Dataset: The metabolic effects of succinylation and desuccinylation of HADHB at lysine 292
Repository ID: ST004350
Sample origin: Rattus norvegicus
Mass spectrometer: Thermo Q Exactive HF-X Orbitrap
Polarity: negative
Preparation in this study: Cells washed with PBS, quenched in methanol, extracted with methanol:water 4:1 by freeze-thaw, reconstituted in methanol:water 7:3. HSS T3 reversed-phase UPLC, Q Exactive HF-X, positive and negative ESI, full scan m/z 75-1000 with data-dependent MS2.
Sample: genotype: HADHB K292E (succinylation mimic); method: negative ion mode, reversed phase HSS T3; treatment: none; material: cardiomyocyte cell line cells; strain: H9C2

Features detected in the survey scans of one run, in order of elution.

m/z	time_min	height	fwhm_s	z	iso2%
208.930	2.89	1.2e6	101	-	-
143.020	2.89	7.9e5	56	-	-
298.930	2.91	6.3e5	45	-	-
272.089	2.91	5.2e5	7	-	-
370.581	2.92	3.8e6	9	2	-
742.170	2.92	2.5e6	8	1	-
188.038	2.92	1.0e6	6	-	-
764.145	2.92	7.0e5	7	-	-
383.588	2.92	5.5e5	7	-	-
352.131	2.93	1.6e6	5	1	-
189.076	2.93	5.1e5	23	-	-
179.055	2.94	3.0e6	325	-	-
201.076	2.96	7.4e5	49	-	-
159.065	2.97	2.8e6	27	-	-
260.096	2.97	2.2e6	6	1	-
236.009	2.97	6.1e5	5	-	-
539.129	2.97	6.0e5	5	-	-
134.060	2.97	5.4e5	5	-	-
182.118	2.97	5.3e5	4	-	-
106.040	2.99	2.8e6	5	-	-
258.134	2.99	6.0e5	7	-	-
96.976	3.01	1.1e6	84	-	-
119.946	3.01	1.0e6	107	-	-
109.029	3.01	9.8e5	10	-	-
96.977	3.01	8.7e5	4	-	-
784.145	3.01	8.6e5	11	-	-
188.074	3.01	5.1e5	10	-	-
227.013	3.02	1.0e6	7	-	-
378.116	3.02	5.3e5	14	-	-
179.070	3.03	6.3e5	8	-	-
141.055	3.04	1.1e6	53	-	-
286.943	3.04	5.5e5	17	-	-
314.905	3.04	5.0e5	16	-	-
171.027	3.06	1.8e6	110	-	-
252.088	3.06	1.7e6	8	-	-
984.386	3.06	1.5e6	5	1	-
509.674	3.06	1.2e6	5	2	-
277.155	3.06	1.2e6	5	-	-
510.675	3.06	7.7e5	3	-	-
491.686	3.07	2.5e6	5	2	-
